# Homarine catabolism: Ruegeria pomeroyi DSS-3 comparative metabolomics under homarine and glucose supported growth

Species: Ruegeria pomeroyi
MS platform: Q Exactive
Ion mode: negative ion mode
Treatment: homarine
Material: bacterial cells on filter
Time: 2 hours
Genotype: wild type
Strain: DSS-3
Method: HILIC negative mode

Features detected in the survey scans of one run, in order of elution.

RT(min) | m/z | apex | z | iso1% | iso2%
13.62 | 148.0506 | 2.3e5 | - | - | -
13.62 | 136.0506 | 2.1e5 | - | - | -
13.62 | 134.0349 | 1.9e5 | - | - | -
13.62 | 121.0508 | 1.8e5 | - | - | -
13.62 | 82.0398 | 1.6e5 | - | - | -
13.62 | 124.0505 | 1.5e5 | - | - | -
13.62 | 157.0511 | 1.4e5 | - | - | -
13.62 | 118.0399 | 1.4e5 | - | - | -
13.62 | 111.0552 | 1.4e5 | - | - | -
13.62 | 65.9973 | 1.3e5 | - | - | -
13.62 | 107.0432 | 1.3e5 | - | - | -
13.62 | 159.0668 | 1.3e5 | - | - | -
13.62 | 138.0663 | 1.3e5 | - | - | -
13.62 | 66.0085 | 1.3e5 | - | - | -
13.62 | 110.0348 | 1.3e5 | - | - | -
13.62 | 95.0239 | 1.2e5 | - | - | -
13.62 | 107.0239 | 1.2e5 | - | - | -
13.62 | 147.0667 | 1.1e5 | - | - | -
13.62 | 137.0346 | 9.2e4 | - | - | -
13.62 | 189.0776 | 9.0e4 | - | - | -
13.62 | 177.0774 | 8.7e4 | - | - | -
13.62 | 111.0188 | 7.9e4 | - | - | -
13.62 | 125.0345 | 7.8e4 | - | - | -
13.62 | 93.0082 | 7.7e4 | - | - | -
13.62 | 173.0824 | 7.4e4 | - | - | -
13.62 | 172.0621 | 7.3e4 | - | - | -
13.62 | 146.0714 | 7.3e4 | - | - | -
13.62 | 113.0345 | 7.1e4 | - | - | -
13.62 | 69.0082 | 6.9e4 | - | - | -
13.62 | 134.0713 | 6.3e4 | - | - | -
13.62 | 144.0557 | 5.9e4 | - | - | -
13.62 | 152.0455 | 5.8e4 | - | - | -
13.62 | 119.0239 | 5.5e4 | - | - | -
13.62 | 202.0729 | 5.2e4 | - | - | -
13.62 | 110.0429 | 5.0e4 | - | - | -
13.62 | 173.0458 | 4.7e4 | - | - | -
13.62 | 108.0555 | 4.5e4 | - | - | -
13.62 | 96.0555 | 4.5e4 | - | - | -
13.62 | 185.0824 | 4.4e4 | - | - | -
13.62 | 164.0456 | 4.4e4 | - | - | -
13.62 | 90.0085 | 4.4e4 | - | - | -
13.62 | 127.0502 | 3.7e4 | - | - | -
13.62 | 140.0455 | 3.7e4 | - | - | -
13.62 | 98.0348 | 3.7e4 | - | - | -
13.62 | 216.0887 | 3.5e4 | - | - | -
13.64 | 131.0353 | 1.7e5 | - | - | -
13.64 | 171.0668 | 1.4e5 | - | - | -
13.64 | 186.0778 | 1.1e5 | - | - | -
13.64 | 175.0617 | 9.9e4 | - | - | -
13.64 | 114.0185 | 8.0e4 | - | - | -
13.64 | 187.0619 | 5.6e4 | - | - | -
13.64 | 67.0289 | 5.3e4 | - | - | -
13.64 | 161.0458 | 5.1e4 | - | - | -
13.64 | 160.0620 | 4.3e4 | - | - | -
13.64 | 138.0298 | 4.2e4 | - | - | -
13.64 | 165.0773 | 3.8e4 | - | - | -
13.64 | 166.0614 | 3.6e4 | - | - | -
13.64 | 61.0093 | 3.4e4 | - | - | -
13.64 | 61.0041 | 3.3e4 | - | - | -
13.65 | 183.0136 | 5.0e4 | - | - | -
13.67 | 61.0018 | 1.1e5 | - | - | -
13.69 | 61.0266 | 4.3e4 | - | - | -
13.70 | 171.9905 | 3.7e5 | - | - | -
13.70 | 259.0224 | 2.0e5 | - | - | -
13.70 | 212.9375 | 3.5e4 | - | - | -
13.72 | 200.9858 | 7.0e4 | - | - | -
13.73 | 202.0729 | 3.9e4 | - | - | -
13.75 | 159.0667 | 1.0e5 | - | - | -
13.77 | 65.0132 | 2.0e5 | - | - | -
13.77 | 100.9844 | 1.6e5 | - | - | -
13.77 | 122.0349 | 1.5e5 | - | - | -
13.77 | 173.0460 | 4.1e4 | - | - | -
13.77 | 164.0457 | 4.0e4 | - | - | -
13.77 | 140.0455 | 3.9e4 | - | - | -
13.77 | 165.0773 | 3.9e4 | - | - | -
13.77 | 133.0396 | 3.8e4 | - | - | -
13.77 | 161.0825 | 3.5e4 | - | - | -
13.77 | 84.0191 | 3.3e4 | - | - | -
13.78 | 226.8465 | 3.4e4 | - | - | -
13.80 | 148.9610 | 7.5e4 | - | - | -
13.81 | 172.0621 | 5.7e4 | - | - | -
13.81 | 214.9333 | 3.6e4 | - | - | -
13.85 | 150.0299 | 4.3e4 | - | - | -
13.85 | 190.0729 | 3.6e4 | - | - | -
13.89 | 100.9844 | 1.4e5 | - | - | -
13.92 | 116.9584 | 3.7e4 | - | - | -
13.94 | 61.0092 | 3.7e4 | - | - | -
13.96 | 129.0546 | 3.4e4 | - | - | -
13.97 | 158.9337 | 7.2e4 | - | - | -
13.99 | 113.0345 | 4.4e4 | - | - | -
13.99 | 61.0144 | 4.2e4 | - | - | -
14.00 | 131.0353 | 2.0e5 | - | - | -
14.00 | 118.0399 | 1.8e5 | - | - | -
14.00 | 189.0775 | 8.3e4 | - | - | -
14.00 | 121.0396 | 7.5e4 | - | - | -
14.00 | 203.0559 | 5.9e4 | - | - | -
14.00 | 238.8912 | 5.5e4 | - | - | -
14.00 | 87.0188 | 4.7e4 | - | - | -
14.00 | 133.0397 | 4.6e4 | - | - | -
14.00 | 127.0503 | 3.6e4 | - | - | -
14.00 | 473.2826 | 3.5e4 | - | - | -
14.00 | 107.0371 | 3.4e4 | - | - | -
14.02 | 270.9255 | 3.2e5 | - | - | -
14.02 | 252.9146 | 2.3e5 | - | - | -
14.02 | 149.0083 | 1.2e5 | - | - | -
14.02 | 176.9323 | 8.7e4 | - | - | -
14.02 | 336.8589 | 8.0e4 | - | - | -
14.02 | 160.0507 | 5.0e4 | - | - | -
14.02 | 336.8469 | 5.0e4 | - | - | -
14.04 | 61.0359 | 9.8e4 | - | - | -
14.04 | 175.9361 | 9.4e4 | - | - | -
14.07 | 129.0910 | 9.2e4 | - | - | -
14.08 | 611.1446 | 2.8e5 | - | - | -
14.08 | 138.9697 | 2.7e5 | - | - | -
14.08 | 91.0208 | 1.8e5 | - | - | -
14.11 | 238.9446 | 1.7e5 | - | - | -
14.13 | 115.0753 | 2.0e5 | - | - | -
14.13 | 74.0235 | 1.4e5 | - | - | -
14.15 | 98.0235 | 1.8e5 | - | - | -
14.19 | 61.1154 | 3.4e5 | - | - | -
14.22 | 232.8830 | 2.7e5 | - | - | -
14.22 | 218.9047 | 2.5e5 | - | - | -
14.24 | 213.0729 | 3.3e5 | - | - | -
14.24 | 316.8611 | 3.2e5 | - | - | -
14.24 | 123.8927 | 2.3e5 | - | - | -
14.25 | 236.8835 | 3.3e5 | - | - | -
14.27 | 254.8943 | 3.7e5 | - | - | -
14.29 | 61.0021 | 2.5e5 | - | - | -
14.30 | 117.0182 | 2.5e5 | - | - | -
14.33 | 93.0334 | 2.1e5 | - | - | -
14.35 | 73.0283 | 2.4e5 | - | - | -
14.37 | 84.0079 | 1.8e5 | - | - | -
14.38 | 110.0349 | 3.7e5 | - | - | -
14.38 | 105.0446 | 3.7e5 | - | - | -
14.38 | 123.0553 | 3.5e5 | - | - | -
14.38 | 171.0668 | 3.4e5 | - | - | -
14.38 | 157.0511 | 3.2e5 | - | - | -
14.38 | 86.0235 | 3.2e5 | - | - | -
14.38 | 186.0779 | 2.9e5 | - | - | -
14.38 | 162.0665 | 2.3e5 | - | - | -
14.38 | 124.0505 | 2.1e5 | - | - | -
14.38 | 149.0459 | 1.7e5 | - | - | -
14.38 | 160.0507 | 1.2e5 | - | - | -
14.38 | 108.0555 | 1.1e5 | - | - | -
14.38 | 87.0075 | 1.0e5 | - | - | -
14.40 | 118.0399 | 3.0e5 | - | - | -
14.40 | 130.0400 | 2.3e5 | - | - | -
14.41 | 90.0086 | 1.2e5 | - | - | -
14.43 | 409.0011 | 1.3e5 | - | - | -
14.43 | 94.0286 | 6.4e4 | - | - | -
14.43 | 156.9956 | 5.8e4 | - | - | -
14.43 | 61.0262 | 5.5e4 | - | - | -
14.45 | 154.9647 | 2.9e5 | - | - | -
14.45 | 68.9945 | 9.6e4 | - | - | -
14.45 | 89.0232 | 8.3e4 | - | - | -
14.45 | 336.8590 | 8.1e4 | - | - | -
14.45 | 175.9362 | 7.8e4 | - | - | -
14.45 | 165.0185 | 6.2e4 | - | - | -
14.45 | 61.0103 | 5.4e4 | - | - | -
14.47 | 96.9684 | 3.3e5 | - | - | -
14.47 | 98.9478 | 1.6e5 | - | - | -
14.47 | 98.9656 | 6.3e4 | - | - | -
14.47 | 77.9683 | 6.1e4 | - | - | -
14.48 | 252.9147 | 2.5e5 | - | - | -
14.48 | 270.9255 | 2.5e5 | - | - | -
14.48 | 166.9743 | 1.2e5 | - | - | -
14.48 | 78.9578 | 1.1e5 | - | - | -
14.48 | 149.0083 | 7.3e4 | - | - | -
14.50 | 133.0132 | 9.0e4 | - | - | -
14.50 | 336.8466 | 5.0e4 | - | - | -
14.51 | 100.9449 | 6.1e4 | - | - | -
14.51 | 238.8787 | 5.9e4 | - | - | -
14.53 | 237.1243 | 8.6e4 | - | - | -
14.53 | 200.0936 | 3.5e4 | - | - | -
14.55 | 203.0934 | 3.6e4 | - | - | -
14.56 | 107.0371 | 4.3e4 | - | - | -
14.56 | 89.0133 | 4.1e4 | - | - | -
14.58 | 139.0503 | 5.1e4 | - | - | -
14.58 | 132.0193 | 4.1e4 | - | - | -
14.58 | 201.0775 | 4.0e4 | - | - | -
14.58 | 135.0665 | 3.4e4 | - | - | -
14.60 | 61.0165 | 6.0e4 | - | - | -
14.60 | 115.0025 | 3.6e4 | - | - | -
14.61 | 176.9320 | 8.6e4 | - | - | -
14.61 | 185.0824 | 3.4e4 | - | - | -
14.63 | 191.0191 | 1.1e5 | - | - | -
14.63 | 158.9337 | 1.0e5 | - | - | -
14.63 | 123.9010 | 6.5e4 | - | - | -
14.63 | 116.9584 | 3.6e4 | - | - | -
14.66 | 78.9177 | 3.9e4 | - | - | -
14.69 | 214.0813 | 8.6e4 | - | - | -
14.69 | 80.9156 | 4.0e4 | - | - | -
14.71 | 134.9596 | 4.6e4 | - | - | -
14.71 | 156.0558 | 4.3e4 | - | - | -
14.73 | 166.0535 | 1.3e5 | - | - | -
14.73 | 98.9656 | 5.8e4 | - | - | -
14.73 | 230.1045 | 4.0e4 | - | - | -
14.73 | 191.0569 | 3.5e4 | - | - | -
14.74 | 189.0399 | 1.1e5 | - | - | -
14.74 | 61.0030 | 7.0e4 | - | - | -
